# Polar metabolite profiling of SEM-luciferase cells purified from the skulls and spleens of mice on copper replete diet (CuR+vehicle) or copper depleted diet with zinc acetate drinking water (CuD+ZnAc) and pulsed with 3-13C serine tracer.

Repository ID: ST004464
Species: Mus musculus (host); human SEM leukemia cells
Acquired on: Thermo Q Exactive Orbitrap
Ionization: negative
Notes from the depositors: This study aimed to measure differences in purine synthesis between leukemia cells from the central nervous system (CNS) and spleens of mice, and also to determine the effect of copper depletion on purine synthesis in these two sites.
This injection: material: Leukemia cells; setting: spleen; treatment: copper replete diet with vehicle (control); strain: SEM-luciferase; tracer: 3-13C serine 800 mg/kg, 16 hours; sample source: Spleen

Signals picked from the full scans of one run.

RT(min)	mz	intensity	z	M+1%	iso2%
10.22	168.991	2.3e6	-	-	-
10.22	480.983	1.2e6	1	20	-
10.22	197.978	1.1e6	-	-	-
10.22	257.031	4.9e5	-	-	-
10.22	153.991	4.6e5	-	-	-
10.22	564.965	3.4e5	-	-	-
10.22	343.008	2.3e5	-	-	-
10.22	254.972	2.1e5	-	-	-
10.23	502.953	1.4e6	1	24	-
10.23	401.017	4.1e5	-	-	-
10.23	182.013	3.6e5	-	-	-
10.23	151.040	1.7e5	-	-	-
10.23	216.052	1.4e5	-	-	-
10.25	389.018	9.5e5	-	-	-
10.25	277.038	4.1e5	-	-	-
10.25	600.930	3.7e5	-	-	-
10.25	493.066	2.0e5	-	-	-
10.25	381.033	1.9e5	-	-	-
10.25	112.052	1.7e5	-	-	-
10.27	152.989	1.7e6	-	-	-
10.27	393.013	1.4e6	-	-	-
10.27	289.034	1.3e6	-	-	-
10.27	386.017	5.1e5	-	-	-
10.27	249.062	4.6e5	-	-	-
10.27	426.043	3.8e5	-	-	-
10.27	409.033	2.7e5	-	-	-
10.27	451.074	2.1e5	-	-	-
10.29	203.068	3.9e5	-	-	-
10.29	388.022	2.3e5	-	-	-
10.29	381.105	1.7e5	-	-	-
10.29	81.046	1.5e5	-	-	-
10.31	145.015	2.9e6	-	-	-
10.31	88.988	1.7e6	-	-	-
10.31	173.082	2.6e5	-	-	-
10.31	147.050	2.5e5	-	-	-
10.31	129.056	2.2e5	-	-	-
10.33	155.000	3.5e6	-	-	-
10.33	135.025	1.1e6	-	-	-
10.33	157.015	8.8e5	-	-	-
10.33	153.991	4.9e5	-	-	-
10.33	459.907	2.9e5	-	-	-
10.33	653.078	2.8e5	-	-	-
10.33	603.992	1.8e5	-	-	-
10.35	217.036	1.4e6	-	-	-
10.35	136.994	1.0e6	-	-	-
10.35	326.974	9.4e5	-	-	-
10.35	297.884	7.0e5	-	-	-
10.35	247.047	3.8e5	-	-	-
10.35	396.972	3.5e5	-	-	-
10.35	80.012	2.6e5	-	-	-
10.35	459.002	2.4e5	-	-	-
10.35	91.040	1.8e5	-	-	-
10.35	143.035	1.8e5	-	-	-
10.35	118.023	1.6e5	-	-	-
10.35	152.996	1.4e5	-	-	-
10.37	145.015	3.1e6	-	-	-
10.37	228.997	2.6e6	-	-	-
10.37	135.025	1.5e6	-	-	-
10.37	72.993	1.1e6	-	-	-
10.37	134.988	3.7e5	-	-	-
10.37	89.006	3.5e5	-	-	-
10.37	310.989	3.1e5	-	-	-
10.37	185.969	2.6e5	-	-	-
10.37	172.986	2.4e5	-	-	-
10.37	164.036	2.2e5	-	-	-
10.37	497.057	1.9e5	-	-	-
10.39	365.085	4.2e5	-	-	-
10.39	261.026	2.0e5	-	-	-
10.39	168.031	1.3e5	-	-	-
10.41	437.020	1.9e6	1	15	-
10.41	415.038	1.8e6	1	19	-
10.41	307.049	1.0e6	-	-	-
10.41	535.038	8.2e5	-	-	-
10.41	306.052	3.5e5	-	-	-
10.41	267.015	3.3e5	-	-	-
10.41	228.985	2.6e5	-	-	-
10.41	333.020	2.6e5	-	-	-
10.43	157.012	1.6e6	-	-	-
10.43	279.053	8.6e5	-	-	-
10.43	154.004	4.7e5	-	-	-
10.43	417.008	4.0e5	-	-	-
10.43	143.108	3.6e5	-	-	-
10.43	226.997	3.0e5	-	-	-
10.43	244.971	2.2e5	-	-	-
10.43	461.904	2.1e5	-	-	-
10.45	155.000	3.2e6	-	-	-
10.45	423.054	8.1e5	-	-	-
10.45	135.037	5.6e5	-	-	-
10.45	135.039	3.2e5	-	-	-
10.45	115.077	2.9e5	-	-	-
10.45	138.002	2.1e5	-	-	-
10.45	116.960	1.5e5	-	-	-
10.47	453.022	5.9e5	-	-	-
10.47	522.043	5.8e5	-	-	-
10.47	483.045	5.8e5	-	-	-
10.47	195.051	4.9e5	-	-	-
10.47	795.057	4.7e5	-	-	-
10.47	685.011	4.0e5	-	-	-
10.47	311.063	2.8e5	-	-	-
10.47	130.088	2.8e5	-	-	-
10.47	197.972	2.6e5	-	-	-
10.47	310.115	2.5e5	-	-	-
10.47	105.758	2.2e5	-	-	-
10.47	113.036	2.2e5	-	-	-
10.47	163.077	1.7e5	-	-	-
10.47	139.023	1.7e5	-	-	-
10.48	379.034	3.2e6	1	13	-
10.48	587.033	1.4e6	1	19	-
10.48	197.978	1.2e6	-	-	-
10.48	170.958	9.1e5	-	-	-
10.48	423.000	7.6e5	-	-	-
10.48	732.051	3.4e5	-	-	-
10.48	115.040	2.8e5	-	-	-
10.48	145.062	2.5e5	-	-	-
10.48	130.015	2.1e5	-	-	-
10.48	125.901	1.8e5	-	-	-
10.48	94.993	1.8e5	-	-	-
10.50	189.052	7.9e5	-	-	-
10.50	216.951	2.9e5	-	-	-
10.50	169.015	2.6e5	-	-	-
10.50	369.012	2.6e5	-	-	-
10.50	224.057	2.3e5	-	-	-
10.50	156.013	2.1e5	-	-	-
10.52	367.487	1.0e6	-	-	-
10.52	378.038	7.3e5	-	-	-
10.52	124.041	2.6e5	-	-	-
10.52	172.002	2.3e5	-	-	-
10.52	259.047	2.0e5	-	-	-
10.54	735.984	2.0e6	1	33	26
10.54	456.994	1.2e6	-	-	-
10.54	289.116	8.7e5	-	-	-
10.54	252.491	7.3e5	-	-	-
10.54	379.090	5.7e5	-	-	-
10.54	548.005	4.3e5	-	-	-
10.54	723.916	3.7e5	-	-	-
10.54	184.062	2.8e5	-	-	-
10.54	225.041	2.1e5	-	-	-
10.56	546.504	3.2e6	2	52	-
10.56	368.010	1.2e6	-	-	-
10.56	243.015	7.7e5	-	-	-
10.56	631.972	5.0e5	-	-	-
10.56	547.968	4.7e5	-	-	-
10.56	469.971	3.4e5	-	-	-
10.56	135.045	3.0e5	-	-	-
10.56	670.981	2.7e5	-	-	-
10.56	281.249	2.4e5	-	-	-
10.58	175.036	2.2e6	-	-	-
10.58	570.966	2.2e6	-	-	-
10.58	286.478	1.0e6	-	-	-
10.58	627.938	6.9e5	-	-	-
10.58	565.963	6.3e5	-	-	-
10.58	603.968	5.7e5	-	-	-
10.58	577.450	4.1e5	-	-	-
10.58	182.976	4.0e5	-	-	-
10.58	135.073	3.3e5	-	-	-
10.58	570.075	2.4e5	-	-	-
10.60	282.463	1.2e6	2	32	-
10.60	563.937	1.1e6	1	36	-
10.60	311.470	8.9e5	-	-	-
10.60	285.977	7.0e5	-	-	-
10.60	744.088	5.4e5	-	-	-
10.60	447.993	5.1e5	1	39	-
10.60	577.949	5.0e5	-	-	-
10.60	531.962	4.8e5	-	-	-
10.60	445.006	4.7e5	2	38	-
10.60	466.003	4.6e5	-	-	-
10.60	509.948	4.2e5	-	-	-
10.60	367.989	3.9e5	-	-	-
10.60	726.956	3.4e5	-	-	-
10.60	357.971	3.0e5	-	-	-
10.60	272.481	3.0e5	-	-	-
10.60	189.041	2.8e5	-	-	-
10.60	294.016	2.3e5	-	-	-
10.60	609.089	1.7e5	-	-	-
10.62	545.970	3.4e6	1	31	-
10.62	281.464	2.2e6	2	34	-
10.62	152.989	1.8e6	-	-	-
10.62	587.981	1.3e6	1	37	-
10.62	668.980	1.2e6	1	32	-
10.62	312.464	1.1e6	2	25	-
10.62	359.990	7.4e5	-	-	-
10.62	602.989	6.1e5	-	-	-
10.62	538.950	5.0e5	-	-	-
10.62	476.991	4.8e5	-	-	-
10.62	506.021	4.6e5	-	-	-
10.62	200.994	4.5e5	-	-	-
10.62	572.965	4.3e5	-	-	-
10.62	519.192	3.6e5	-	-	-
10.62	424.966	3.0e5	-	-	-
10.62	294.180	2.9e5	-	-	-
10.62	291.009	2.7e5	-	-	-
10.62	399.043	2.5e5	-	-	-
10.62	580.027	2.2e5	-	-	-
10.62	410.916	2.1e5	-	-	-
10.62	567.940	1.9e5	-	-	-
10.64	465.478	2.7e6	2	46	-
10.64	309.047	1.6e6	-	-	-
10.64	626.940	1.4e6	-	-	-
10.64	576.949	7.6e5	-	-	-
10.64	547.504	7.1e5	-	-	-
